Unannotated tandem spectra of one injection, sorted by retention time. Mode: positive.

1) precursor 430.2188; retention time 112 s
Ion m/z = 130.0454; 148.0560; 171.1069; 181.0988; 183.1061; 200.1356; 203.0954; 208.9841; 213.0795; 217.1117; 227.1009; 228.0952; 229.1539; 235.0858; 241.0771; 244.1304; 259.0797; 266.0679; 267.0674; 272.8834; 281.8918; 283.0884; 312.3374; 318.1554; 319.9054; 332.1354; 351.1035; 372.8015
RelativeIntensity = 16; 15; 30; 14; 25; 15; 100; 14; 18; 81; 16; 15; 15; 16; 39; 15; 18; 20; 26; 15; 15; 19; 15; 22; 18; 23; 16; 15

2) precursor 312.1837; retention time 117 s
Ion m/z = 116.0666; 125.0485; 136.0038; 144.0614; 161.0262; 163.9062; 169.0905; 194.9070; 205.0121; 213.1163; 214.1192; 238.8842; 247.0785; 258.8927; 259.8939; 260.8860; 271.0511; 271.1592; 273.8845; 276.8971; 277.8961; 278.8971; 283.0452; 286.9010; 294.9115; 295.9051; 299.0638; 302.0846
RelativeIntensity = 51; 21; 19; 17; 18; 18; 26; 17; 17; 100; 30; 18; 22; 26; 18; 30; 18; 18; 20; 70; 25; 39; 18; 38; 82; 29; 18; 25

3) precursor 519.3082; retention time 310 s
Ion m/z = 244.1654; 258.1428; 258.1770; 259.1472; 260.1578; 261.1605; 262.1610; 274.1722
RelativeIntensity = 2; 19; 11; 3; 100; 16; 5; 2

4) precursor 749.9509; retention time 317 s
Ion m/z = 57.9284; 244.1629; 245.1669; 245.2965; 260.1580; 261.1579; 265.1498; 266.1444; 267.1162; 267.1450; 284.1525; 356.9362; 384.7083; 393.7158; 465.3256; 470.8727; 480.8391; 496.0087; 503.3234; 504.3186; 506.2935; 506.7955; 507.3000; 509.2993; 510.3034; 511.3112; 526.8767; 693.1592
RelativeIntensity = 4; 50; 19; 4; 14; 11; 5; 100; 4; 11; 8; 4; 4; 5; 4; 4; 4; 6; 8; 4; 48; 28; 10; 69; 17; 5; 5; 5

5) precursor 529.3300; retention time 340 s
Ion m/z = 258.1778; 259.1804; 260.1584; 268.1626; 270.1788; 271.1816; 272.1917; 274.1721
RelativeIntensity = 20; 3; 4; 3; 100; 21; 14; 11

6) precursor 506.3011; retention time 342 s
Ion m/z = 96.0306; 111.0821; 132.9889; 188.2039; 193.1560; 197.0639; 209.8966; 210.0743; 211.0740; 212.0886; 213.0907; 244.1645; 250.1036; 255.0678; 277.2095; 278.2015; 295.2185; 303.9682; 314.1539; 379.1923; 380.8674; 407.0304; 425.1165; 449.2313; 450.2330; 491.2813; 492.2888; 506.3009
RelativeIntensity = 3; 3; 3; 3; 6; 4; 3; 21; 5; 20; 7; 6; 8; 3; 9; 4; 10; 3; 4; 3; 3; 3; 3; 19; 8; 5; 4; 100

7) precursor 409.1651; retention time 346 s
Ion m/z = 116.0739; 116.8961; 170.0515; 200.0022; 215.9209; 262.0142; 278.8311; 283.8522; 286.0615; 287.1559; 292.8989; 297.0069; 305.3360; 310.9039; 321.1999; 322.1996; 322.3017; 323.2004; 332.8560; 333.0478; 339.2129; 340.2444; 341.2211; 345.1897; 352.8545; 357.2222; 359.2455; 409.1650
RelativeIntensity = 5; 6; 6; 5; 6; 6; 6; 6; 5; 5; 7; 6; 6; 9; 11; 9; 6; 5; 8; 6; 20; 5; 7; 6; 6; 10; 5; 100

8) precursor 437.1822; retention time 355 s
Ion m/z = 144.0240; 147.1040; 188.1166; 221.0490; 244.1576; 245.0940; 253.8653; 262.9083; 272.1898; 274.1677; 290.1907; 295.9007; 296.1198; 302.1706; 303.1104; 311.1293; 320.8931; 321.2088; 324.0706; 342.8470; 343.3039; 350.8707; 359.8582; 360.1413; 403.2011; 408.8141; 419.6673; 437.1836
RelativeIntensity = 11; 11; 12; 11; 11; 11; 13; 12; 14; 20; 11; 13; 12; 22; 18; 12; 11; 21; 11; 12; 12; 14; 12; 13; 12; 11; 13; 100

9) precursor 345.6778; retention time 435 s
Ion m/z = 54.9638; 109.0995; 115.0710; 119.0826; 131.0008; 131.9268; 143.0161; 151.0515; 153.0334; 160.0760; 162.0526; 203.8802; 205.0861; 230.9248; 240.0939; 240.2234; 255.0806; 273.0995; 274.0905; 290.1128; 291.1072; 301.8945; 326.2046; 326.2441; 337.3777; 338.8773; 343.2351; 343.8827
RelativeIntensity = 35; 37; 40; 42; 36; 40; 39; 42; 37; 47; 41; 42; 40; 43; 68; 59; 70; 63; 38; 40; 53; 39; 36; 35; 42; 37; 100; 39

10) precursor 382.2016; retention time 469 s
Ion m/z = 119.0829; 135.0151; 137.1242; 153.1220; 181.9721; 186.1060; 190.0284; 190.9975; 259.0829; 263.8979; 265.1595; 274.8400; 281.0005; 282.9782; 289.1649; 293.1702; 296.8596; 307.1838; 311.1828; 312.1855; 313.1676; 328.8648; 329.1931; 331.2001; 340.2041; 358.2185; 360.8664; 371.0923
RelativeIntensity = 15; 14; 15; 21; 14; 17; 23; 14; 16; 16; 13; 14; 18; 14; 14; 50; 15; 13; 100; 19; 17; 14; 44; 23; 31; 23; 17; 15

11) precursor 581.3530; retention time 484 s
Ion m/z = 118.0840; 211.0773; 237.1380; 270.1775; 281.1676; 282.9046; 286.1713; 288.0161; 324.1923; 351.1688; 367.0326; 383.1916; 385.2046; 394.3339; 414.1966; 433.8097; 435.2978; 436.2971; 472.8126; 489.8307; 503.3315; 534.8048; 563.3445; 564.3519; 565.3651; 566.3680; 579.3414; 581.3527
RelativeIntensity = 14; 23; 25; 14; 15; 14; 15; 14; 14; 14; 15; 19; 35; 19; 13; 15; 28; 22; 14; 15; 15; 14; 51; 15; 42; 30; 17; 100

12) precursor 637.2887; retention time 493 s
Ion m/z = 101.1334; 211.0884; 284.1539; 293.1290; 304.1971; 333.1429; 337.0154; 338.0247; 341.1476; 349.4043; 377.2968; 393.0748; 420.1891; 420.2176; 462.7762; 470.1090; 480.7039; 497.2809; 498.4836; 516.5502; 524.4415; 525.1665; 526.1570; 581.2263; 582.2310; 583.2399; 635.2620; 637.2907
RelativeIntensity = 7; 9; 7; 7; 7; 7; 15; 8; 9; 8; 7; 23; 7; 7; 6; 7; 7; 8; 7; 8; 6; 26; 10; 100; 34; 7; 7; 33

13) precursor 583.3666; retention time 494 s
Ion m/z = 107.0812; 132.0410; 165.1564; 169.0444; 181.1586; 187.0521; 211.0798; 239.1539; 240.1609; 245.1563; 267.1864; 272.1962; 288.9181; 319.1516; 385.2104; 386.2267; 413.2459; 435.3000; 437.3126; 438.3120; 439.3133; 453.2961; 466.3001; 567.3513; 568.1282; 581.3604; 581.4230; 583.3679
RelativeIntensity = 3; 4; 4; 5; 3; 8; 4; 12; 7; 3; 3; 5; 3; 3; 23; 3; 6; 4; 33; 10; 4; 3; 3; 4; 3; 7; 5; 100

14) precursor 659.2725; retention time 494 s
Ion m/z = 213.1017; 227.1200; 305.0998; 321.2088; 327.1501; 327.2112; 344.0266; 345.2045; 369.0397; 370.8608; 371.2346; 372.8668; 380.8364; 383.2935; 385.0362; 388.1688; 414.0145; 437.6503; 505.1404; 505.2790; 513.2553; 541.9352; 543.2557; 556.7318; 598.7637; 603.1228; 606.7136; 659.2706
RelativeIntensity = 6; 6; 5; 6; 5; 5; 5; 5; 6; 6; 5; 6; 6; 6; 5; 5; 5; 5; 7; 6; 5; 7; 5; 6; 5; 6; 5; 100

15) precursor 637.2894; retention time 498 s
Ion m/z = 139.1088; 200.9964; 203.0205; 245.0316; 252.1379; 273.1280; 288.1705; 313.1993; 324.2066; 325.2018; 329.1354; 331.1520; 337.0171; 343.1675; 359.1672; 393.0740; 402.1733; 420.1768; 496.3272; 497.3962; 504.7963; 508.3374; 581.2288; 582.2293; 583.2360; 599.3325; 618.3345; 637.2894
RelativeIntensity = 14; 24; 13; 19; 17; 19; 13; 15; 13; 14; 14; 14; 15; 14; 17; 18; 13; 13; 14; 23; 17; 16; 100; 15; 24; 41; 14; 29

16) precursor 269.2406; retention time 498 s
Ion m/z = 97.1018; 100.0561; 116.9283; 121.0961; 144.9607; 146.0519; 149.1291; 159.0627; 168.0812; 172.0717; 174.0458; 174.8944; 175.0560; 176.9336; 184.0711; 185.0797; 186.0514; 186.0909; 188.0702; 194.0887; 199.1451; 200.9343; 212.1011; 237.1304; 241.1028; 264.0078; 264.9523; 265.7267
RelativeIntensity = 26; 25; 33; 28; 20; 21; 21; 81; 22; 37; 24; 25; 34; 25; 100; 47; 19; 20; 28; 22; 20; 29; 21; 24; 25; 20; 20; 21

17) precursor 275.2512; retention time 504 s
Ion m/z = 92.1203; 93.0696; 104.9961; 109.0974; 115.0390; 120.0417; 124.0828; 145.9136; 146.0568; 147.0631; 149.8684; 159.0638; 160.0610; 173.0799; 174.0510; 175.0558; 176.0630; 186.0567; 188.0615; 189.0744; 189.1000; 190.0832; 203.0205; 223.0556; 231.9233; 262.1430; 273.1684; 273.1989
RelativeIntensity = 12; 12; 13; 11; 12; 12; 12; 11; 12; 17; 12; 19; 14; 11; 14; 100; 11; 11; 24; 23; 13; 11; 12; 13; 11; 11; 15; 18

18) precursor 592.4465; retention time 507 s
Ion m/z = 86.9674; 111.9138; 260.1534; 279.2086; 286.1680; 295.1853; 296.1889; 297.1908; 302.1607; 308.1565; 310.2067; 313.1957; 314.1990; 331.2067; 332.2110; 333.2427; 349.2208; 454.2436; 464.7444; 465.2295; 465.7433; 466.2267; 466.7433; 467.2412; 493.3764; 551.4306; 569.4470; 589.3876
RelativeIntensity = 4; 4; 5; 6; 5; 64; 19; 5; 4; 6; 4; 100; 19; 97; 12; 5; 8; 4; 5; 5; 6; 9; 4; 7; 6; 4; 4; 4

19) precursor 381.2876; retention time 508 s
Ion m/z = 91.0145; 105.0104; 146.0554; 159.0083; 174.9812; 198.9964; 223.0556; 228.0442; 254.9344; 278.7249; 284.8416; 295.1863; 296.1909; 297.7719; 299.1784; 313.1967; 315.1130; 321.2005; 331.2056; 332.2049; 333.2399; 335.1674; 352.2095; 356.2226; 357.2407; 359.2383; 360.2411; 375.3405
RelativeIntensity = 16; 16; 14; 16; 15; 17; 16; 15; 17; 17; 18; 76; 19; 19; 17; 83; 15; 17; 100; 26; 18; 16; 15; 16; 18; 20; 16; 15

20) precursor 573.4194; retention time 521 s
Ion m/z = 175.0601; 187.1059; 227.1320; 229.1328; 245.1657; 249.1777; 249.9979; 279.1845; 280.1879; 284.1639; 286.2163; 288.1931; 294.0833; 302.8699; 315.1666; 316.2162; 378.1511; 384.3027; 391.0584; 392.8419; 416.7711; 418.2220; 449.1850; 451.7255; 452.2209; 508.8039; 571.8179; 573.4150
RelativeIntensity = 14; 16; 14; 16; 13; 13; 14; 14; 15; 18; 16; 26; 17; 13; 17; 21; 14; 15; 16; 14; 15; 20; 17; 26; 15; 15; 14; 100

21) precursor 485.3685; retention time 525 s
Ion m/z = 113.0191; 128.9803; 130.9940; 211.0191; 211.1173; 232.9301; 233.0645; 244.7983; 272.3429; 318.9171; 320.8773; 329.1678; 334.8470; 339.2054; 354.8536; 362.8453; 372.0760; 382.1573; 396.3271; 400.8222; 412.8820; 428.8567; 452.1746; 452.3057; 479.9628; 482.4455; 483.3081; 485.3694
RelativeIntensity = 6; 6; 6; 7; 7; 7; 7; 6; 8; 6; 6; 7; 6; 7; 6; 7; 6; 7; 6; 7; 6; 7; 7; 6; 8; 6; 8; 100

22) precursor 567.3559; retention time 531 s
Ion m/z = 145.1505; 158.9567; 185.1358; 187.0650; 207.1135; 226.9449; 238.8842; 240.1494; 265.1078; 272.1940; 277.1696; 278.1743; 279.1831; 280.1830; 286.1741; 288.1917; 294.2027; 298.1770; 313.1785; 314.1927; 327.1512; 327.7908; 328.1576; 329.1651; 379.2039; 519.3115; 523.3306; 567.3607
RelativeIntensity = 4; 11; 4; 5; 4; 6; 5; 5; 4; 4; 100; 25; 21; 5; 12; 8; 4; 5; 4; 4; 75; 5; 12; 18; 4; 5; 5; 11

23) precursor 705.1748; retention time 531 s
Ion m/z = 226.9422; 298.0740; 309.2762; 318.2036; 350.8819; 357.0565; 363.8196; 397.7380; 399.1594; 423.2730; 429.0750; 432.0922; 451.1516; 499.8257; 542.7875; 551.3010; 553.3765; 554.2939; 563.4443; 581.7444; 615.5743; 629.7194; 641.7808; 651.9084; 662.6528; 668.3638; 703.5457; 705.1734
RelativeIntensity = 15; 9; 8; 8; 9; 8; 9; 9; 10; 9; 9; 8; 12; 10; 9; 10; 10; 9; 9; 11; 12; 10; 8; 9; 9; 8; 8; 100

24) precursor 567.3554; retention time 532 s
Ion m/z = 125.0997; 134.0209; 158.8177; 182.1332; 209.2027; 220.9987; 226.9456; 240.1155; 258.1393; 269.2073; 272.1956; 277.1688; 277.2359; 278.1709; 279.1834; 285.1775; 327.1501; 328.1567; 329.1586; 390.8491; 391.8573; 396.9728; 422.6962; 422.8517; 435.1489; 555.4091; 565.7839; 567.3510
RelativeIntensity = 5; 5; 6; 5; 6; 7; 16; 6; 6; 6; 8; 100; 7; 28; 23; 6; 53; 21; 11; 8; 7; 6; 7; 6; 5; 5; 6; 7

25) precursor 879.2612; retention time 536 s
Ion m/z = 128.1458; 172.1155; 220.1037; 242.9222; 287.7427; 348.1636; 388.8353; 392.1448; 395.1440; 407.2953; 443.6670; 444.7695; 447.8539; 470.0875; 471.0938; 471.1556; 472.0931; 473.0906; 474.0901; 475.0891; 476.0956; 515.1903; 540.1747; 557.7741; 589.4042; 699.9679; 750.7226; 877.6266
RelativeIntensity = 8; 6; 7; 7; 6; 5; 5; 6; 5; 6; 6; 7; 7; 5; 92; 6; 9; 100; 20; 6; 5; 7; 5; 5; 5; 6; 6; 5

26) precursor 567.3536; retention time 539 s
Ion m/z = 120.9915; 158.9592; 224.2782; 226.9475; 244.1641; 250.1866; 270.1740; 272.1914; 277.1707; 278.1744; 279.1798; 286.1743; 288.1883; 308.1892; 314.1799; 321.1803; 327.1512; 328.1585; 363.2432; 375.1633; 389.2982; 391.8376; 426.9147; 460.8099; 461.8054; 532.3482; 533.3526; 567.3474
RelativeIntensity = 7; 12; 6; 32; 13; 6; 12; 21; 100; 22; 13; 6; 12; 7; 7; 6; 85; 20; 6; 8; 8; 6; 6; 10; 6; 21; 8; 11

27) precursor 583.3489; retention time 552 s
Ion m/z = 140.9565; 197.0412; 197.8057; 226.9492; 228.9402; 230.9217; 245.0754; 277.1696; 279.1235; 281.1346; 282.1345; 286.2029; 287.0110; 300.1483; 308.9013; 312.8668; 315.7000; 327.2063; 329.2437; 352.8743; 415.1545; 499.7990; 502.8140; 510.6585; 520.3259; 522.3519; 574.8231; 583.3478
RelativeIntensity = 6; 6; 7; 7; 7; 6; 6; 7; 6; 9; 5; 6; 5; 5; 6; 8; 8; 6; 6; 5; 5; 6; 7; 6; 6; 12; 6; 100

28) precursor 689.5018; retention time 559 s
Ion m/z = 217.0947; 226.9432; 244.1577; 300.2827; 302.8872; 316.9842; 319.2191; 349.2807; 352.1647; 352.9005; 392.3063; 394.4089; 413.2540; 414.2546; 415.8824; 418.8666; 469.7037; 478.8697; 551.4715; 557.0275; 560.7563; 590.7357; 659.6506; 665.8722; 680.6688; 687.4525; 687.4994; 689.5004
RelativeIntensity = 5; 3; 3; 3; 3; 4; 3; 3; 3; 3; 5; 3; 5; 5; 3; 3; 3; 3; 3; 3; 3; 3; 3; 3; 3; 3; 3; 100

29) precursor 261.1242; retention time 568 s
Ion m/z = 73.1077; 78.0139; 93.0524; 100.9954; 107.0668; 115.0347; 121.9737; 133.0509; 135.0637; 146.0530; 147.0604; 156.1967; 158.0591; 159.0660; 160.1138; 162.0474; 173.9434; 175.0573; 176.0602; 177.0673; 184.0710; 186.0246; 187.0487; 188.0642; 189.0711; 190.0869; 258.1777; 261.1227
RelativeIntensity = 4; 4; 4; 4; 3; 5; 3; 4; 4; 14; 8; 4; 3; 6; 3; 4; 4; 100; 11; 7; 3; 3; 3; 22; 9; 4; 4; 9

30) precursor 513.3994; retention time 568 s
Ion m/z = 107.9598; 120.9915; 153.1244; 169.0905; 175.9508; 200.1034; 240.9082; 249.1306; 255.0361; 260.1662; 272.8618; 315.1736; 315.2160; 325.1385; 328.2014; 331.8836; 345.1195; 374.1777; 398.7979; 431.2946; 445.2976; 446.2347; 447.2900; 471.3346; 502.1452; 511.2790; 511.3478; 513.3987
RelativeIntensity = 6; 5; 7; 6; 5; 5; 6; 6; 8; 6; 6; 5; 5; 6; 6; 6; 5; 6; 6; 5; 6; 7; 7; 6; 6; 6; 9; 100

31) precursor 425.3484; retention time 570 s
Ion m/z = 59.9548; 65.0679; 127.1256; 167.1357; 209.2487; 210.9324; 214.2443; 220.9219; 222.9028; 223.9071; 240.9112; 241.9109; 263.9108; 285.1304; 287.1694; 288.9113; 292.7477; 300.8686; 316.1349; 342.8333; 343.8385; 353.2256; 357.1467; 358.2037; 358.8704; 371.1558; 420.2625; 425.3510
RelativeIntensity = 6; 10; 11; 8; 9; 7; 8; 7; 12; 9; 13; 7; 8; 8; 5; 7; 8; 6; 8; 8; 6; 6; 7; 10; 8; 6; 5; 100

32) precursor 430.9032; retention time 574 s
Ion m/z = 71.0475; 77.9085; 156.9284; 158.9578; 159.1111; 162.1260; 173.0762; 176.9707; 184.2060; 184.8815; 209.0618; 210.1099; 222.0052; 226.9454; 228.9462; 242.1788; 246.2538; 257.7592; 263.0843; 265.2341; 297.0721; 300.8655; 311.2878; 322.8543; 340.8721; 403.0634; 417.8113; 429.2610
RelativeIntensity = 9; 12; 15; 100; 9; 10; 9; 11; 9; 11; 10; 11; 15; 27; 11; 13; 11; 11; 13; 8; 9; 11; 15; 9; 12; 8; 9; 8

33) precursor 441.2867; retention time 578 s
Ion m/z = 118.0646; 147.0788; 171.0021; 173.0003; 180.8229; 182.0446; 204.1017; 221.0697; 223.7989; 258.0243; 258.8973; 261.0364; 273.1313; 315.1488; 316.1596; 317.1542; 340.8868; 357.1392; 368.2874; 371.1479; 376.8102; 405.2827; 406.8138; 427.1572; 439.3246; 439.3747; 439.4122; 441.2844
RelativeIntensity = 14; 9; 10; 12; 9; 14; 9; 9; 7; 7; 7; 10; 12; 25; 9; 11; 8; 11; 12; 11; 10; 12; 13; 10; 10; 11; 7; 100

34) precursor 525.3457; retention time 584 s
Ion m/z = 114.9707; 155.2039; 170.1111; 200.8441; 211.1231; 226.0242; 235.1590; 236.1563; 250.1835; 251.1471; 263.1901; 264.1908; 284.7208; 284.8551; 285.1415; 286.1465; 287.1427; 288.1424; 299.0191; 312.1677; 313.1735; 313.7109; 314.1789; 315.1759; 342.2065; 376.4473; 522.3710; 525.3425
RelativeIntensity = 3; 3; 3; 3; 3; 3; 16; 5; 3; 3; 6; 3; 3; 3; 97; 20; 7; 3; 3; 6; 100; 3; 12; 6; 3; 3; 3; 40

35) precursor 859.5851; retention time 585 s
Ion m/z = 58.0041; 145.9568; 158.9584; 226.9478; 288.9164; 329.2509; 355.2772; 438.1789; 440.3383; 441.1920; 441.2856; 442.2891; 443.2928; 444.2967; 497.3607; 525.3507; 526.3499; 529.3588; 531.1725; 670.5871; 677.2429; 702.2326; 719.7076; 723.7206; 724.1648; 725.4232; 776.7827; 857.6249
RelativeIntensity = 2; 2; 3; 5; 2; 3; 4; 2; 2; 2; 100; 38; 11; 3; 3; 4; 4; 2; 2; 3; 3; 2; 2; 2; 2; 2; 2; 2

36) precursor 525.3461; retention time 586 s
Ion m/z = 169.1733; 202.9100; 235.1117; 235.1633; 236.1132; 236.1652; 247.0785; 263.1928; 270.1761; 281.3411; 284.1359; 285.1417; 286.1441; 287.1365; 289.1379; 312.1617; 312.7524; 313.1725; 314.1741; 322.8572; 340.8721; 358.1812; 385.8914; 455.2887; 523.3306; 525.3448
RelativeIntensity = 3; 4; 4; 7; 4; 4; 4; 4; 5; 4; 4; 100; 17; 19; 3; 3; 4; 74; 16; 3; 3; 3; 4; 4; 4; 33

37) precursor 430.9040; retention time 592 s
Ion m/z = 71.0157; 90.9739; 119.0804; 122.0550; 140.1806; 158.9591; 159.9603; 160.9631; 162.9426; 173.0657; 184.0764; 184.8842; 196.9701; 226.8623; 226.9420; 295.0870; 300.8825; 311.2877; 319.2177; 322.8591; 340.8758; 371.1328; 415.2214; 416.2150; 427.3176; 428.3379; 428.3996; 429.3040
RelativeIntensity = 15; 38; 15; 12; 12; 100; 14; 28; 11; 11; 12; 11; 15; 15; 31; 15; 12; 10; 11; 20; 10; 11; 14; 13; 13; 11; 10; 14

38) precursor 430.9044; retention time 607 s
Ion m/z = 90.9737; 102.0877; 116.0525; 158.9591; 159.9729; 173.0736; 179.0459; 202.8873; 204.0392; 226.9454; 246.9066; 251.7937; 252.0242; 272.1952; 278.0346; 283.1322; 300.8832; 310.9505; 311.2824; 312.2882; 359.1078; 385.1572; 386.1571; 416.4058; 424.9156; 428.3708; 429.2481; 429.3087
RelativeIntensity = 9; 6; 10; 100; 6; 8; 9; 10; 9; 20; 4; 4; 4; 11; 10; 5; 8; 9; 22; 8; 7; 8; 8; 8; 4; 9; 4; 20

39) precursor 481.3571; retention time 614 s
Ion m/z = 70.8816; 131.0304; 145.9592; 162.9299; 173.0788; 179.0965; 207.1622; 240.9106; 242.1633; 244.1639; 263.1913; 264.1941; 296.8424; 298.9090; 312.1629; 313.1721; 314.1794; 315.1630; 337.9333; 343.1454; 343.2118; 347.3290; 359.4320; 367.1279; 478.2039; 479.2571; 479.2978; 481.3577
RelativeIntensity = 7; 5; 6; 6; 5; 5; 5; 10; 6; 6; 53; 16; 5; 5; 31; 20; 6; 5; 5; 5; 8; 6; 6; 7; 5; 6; 5; 100

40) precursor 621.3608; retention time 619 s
Ion m/z = 57.0342; 94.0624; 104.9941; 181.8219; 219.7615; 263.1924; 264.1911; 270.1808; 281.2010; 301.1761; 302.1503; 311.3153; 312.1687; 313.1727; 314.1775; 315.1721; 316.1744; 324.0312; 434.0459; 435.8005; 474.1760; 553.3764; 554.3840; 554.9346; 555.3782; 556.3771; 619.3423; 619.4304
RelativeIntensity = 3; 3; 3; 3; 2; 6; 5; 3; 3; 2; 3; 3; 3; 100; 14; 4; 3; 3; 3; 3; 3; 62; 25; 3; 4; 4; 4; 3

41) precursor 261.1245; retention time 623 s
Ion m/z = 59.9471; 89.9587; 98.1355; 122.0418; 125.0796; 134.0554; 135.1631; 144.0718; 146.0551; 147.0330; 147.0620; 159.0484; 162.0526; 163.0568; 166.0549; 175.0233; 175.0582; 175.0917; 176.0637; 178.1926; 188.0660; 188.2258; 189.0712; 200.1034; 201.0697; 222.1060; 246.7504; 261.1252
RelativeIntensity = 5; 5; 7; 6; 5; 6; 5; 5; 11; 5; 13; 5; 5; 5; 6; 5; 100; 5; 13; 5; 9; 5; 7; 5; 5; 5; 5; 22

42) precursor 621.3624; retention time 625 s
Ion m/z = 136.0479; 154.0069; 179.9093; 194.1552; 226.9435; 250.0388; 263.1907; 264.1907; 265.2243; 265.9602; 270.1803; 272.1931; 276.7261; 293.1392; 313.1727; 314.1775; 315.1684; 316.1700; 425.4406; 488.3000; 494.7691; 551.1749; 553.3770; 554.3765; 555.3795; 556.3664; 586.8456; 619.4090
RelativeIntensity = 3; 3; 3; 3; 3; 3; 13; 6; 3; 3; 5; 8; 3; 3; 100; 17; 13; 3; 3; 3; 3; 3; 80; 24; 13; 4; 3; 3

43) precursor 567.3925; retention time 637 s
Ion m/z = 98.8777; 120.9924; 123.0856; 152.9792; 156.9857; 157.1477; 158.9604; 212.8491; 226.1378; 226.9462; 227.9495; 313.1728; 314.1735; 315.1595; 327.1872; 328.1845; 331.1955; 347.7628; 351.1204; 362.9155; 373.6646; 401.1927; 410.0255; 428.3255; 441.3030; 500.3194; 531.9980; 567.3897
RelativeIntensity = 3; 4; 4; 3; 3; 4; 36; 3; 3; 100; 5; 40; 11; 3; 30; 4; 3; 4; 3; 4; 4; 4; 4; 3; 4; 4; 3; 13

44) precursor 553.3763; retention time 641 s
Ion m/z = 133.0280; 214.8328; 217.0923; 226.9444; 227.9511; 246.2538; 252.9028; 263.1918; 282.0689; 296.1932; 298.7130; 313.1725; 314.1762; 315.1721; 551.3538; 553.3719
RelativeIntensity = 2; 3; 2; 2; 2; 2; 2; 4; 2; 3; 3; 100; 19; 8; 3; 19

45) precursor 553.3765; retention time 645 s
Ion m/z = 81.0524; 129.9852; 197.9736; 216.9149; 244.1236; 263.1905; 264.1944; 270.1743; 286.1763; 299.3046; 300.1897; 304.0410; 313.0690; 313.1720; 314.1783; 315.1718; 316.1702; 329.2364; 343.0275; 373.6507; 450.2902; 494.9328; 530.8242; 550.5587; 550.9834; 551.3572; 551.6279; 553.3779
RelativeIntensity = 3; 3; 3; 5; 3; 8; 3; 3; 3; 3; 3; 3; 3; 100; 15; 6; 3; 3; 3; 3; 3; 3; 4; 3; 4; 4; 3; 26

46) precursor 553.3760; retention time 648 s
Ion m/z = 205.8303; 216.9136; 226.9409; 260.1564; 263.1908; 264.1920; 269.2922; 270.1819; 283.0552; 283.0786; 283.2058; 285.8395; 286.1775; 312.1617; 313.1042; 313.1724; 314.1741; 315.2337; 316.1825; 372.9628; 390.8460; 421.2253; 483.2934; 489.5006; 518.3238; 547.5757; 551.3544; 553.3779
RelativeIntensity = 6; 7; 13; 5; 17; 8; 5; 18; 5; 7; 5; 6; 8; 5; 5; 100; 24; 6; 6; 5; 5; 6; 6; 5; 6; 5; 5; 24

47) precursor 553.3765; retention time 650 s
Ion m/z = 67.0286; 129.9761; 158.9581; 184.1520; 189.0371; 213.0030; 214.0027; 234.0120; 263.1943; 264.1953; 265.9634; 270.1806; 271.1788; 312.2074; 312.8368; 313.1731; 313.2380; 314.1747; 344.8371; 382.2039; 397.1868; 478.9698; 550.3300; 550.3863; 551.3477; 551.4963; 551.6160; 553.3718
RelativeIntensity = 5; 5; 8; 4; 4; 6; 5; 6; 14; 6; 5; 12; 5; 5; 5; 100; 7; 20; 4; 5; 4; 5; 5; 7; 11; 4; 6; 18

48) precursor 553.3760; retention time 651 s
Ion m/z = 106.9467; 107.9660; 129.9818; 137.0287; 139.0736; 150.0145; 158.9757; 166.8889; 180.8336; 212.1011; 216.9147; 226.9429; 264.1888; 270.1816; 290.1500; 292.3429; 304.1243; 312.0563; 312.1726; 312.8733; 313.1733; 314.1755; 315.1710; 386.8962; 451.2403; 551.2843; 551.3464; 553.3755
RelativeIntensity = 4; 5; 4; 4; 4; 4; 4; 4; 4; 4; 8; 4; 4; 5; 5; 5; 4; 4; 5; 4; 100; 15; 6; 5; 4; 4; 15; 32

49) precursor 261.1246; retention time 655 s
Ion m/z = 66.0616; 69.9486; 89.9210; 93.8658; 103.9633; 112.0717; 118.0646; 133.0452; 133.1381; 134.9112; 144.0766; 146.0596; 147.0637; 158.0566; 158.0916; 162.0512; 162.1311; 171.9215; 175.0581; 176.0627; 187.0569; 188.0655; 200.1003; 201.1317; 202.0805; 232.0960; 247.1170; 248.1304
RelativeIntensity = 8; 9; 7; 8; 7; 7; 7; 9; 8; 8; 9; 14; 28; 9; 8; 9; 9; 8; 100; 28; 8; 27; 8; 10; 8; 8; 17; 9

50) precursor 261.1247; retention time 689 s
Ion m/z = 74.9663; 99.9706; 107.9040; 123.1275; 146.0565; 147.0657; 162.0475; 174.0431; 175.0573; 175.1239; 176.0601; 177.0674; 188.0661; 189.0710; 190.0805; 192.0546; 204.0904; 207.1508; 207.2424; 229.8862; 233.1049; 246.1001; 248.0017; 254.9599; 258.1905; 259.1374; 259.1982; 261.1263
RelativeIntensity = 6; 4; 5; 6; 18; 9; 5; 5; 100; 6; 9; 5; 18; 9; 5; 5; 4; 5; 5; 5; 8; 5; 5; 7; 4; 5; 7; 7

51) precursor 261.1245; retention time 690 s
Ion m/z = 58.0572; 70.8850; 90.9064; 93.0601; 101.9752; 117.0553; 128.8922; 130.9895; 144.9589; 146.0584; 147.0647; 151.0541; 175.0583; 176.0299; 176.0623; 188.0638; 189.0742; 190.0805; 200.1034; 205.0690; 209.1135; 210.9844; 233.0910; 235.1239; 244.1297; 248.1199; 258.0754; 261.1220
RelativeIntensity = 8; 9; 9; 7; 7; 8; 9; 7; 9; 15; 41; 8; 100; 7; 35; 20; 7; 14; 7; 7; 8; 7; 7; 9; 10; 14; 8; 10

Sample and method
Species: Pseudomonas aeruginosa
Mass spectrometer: maXis
Run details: strain: clinical isolate; method: maXis; extract: crude extract
Title: Pseudomonas aeruginosa clinic isolates crude extraction Dataset
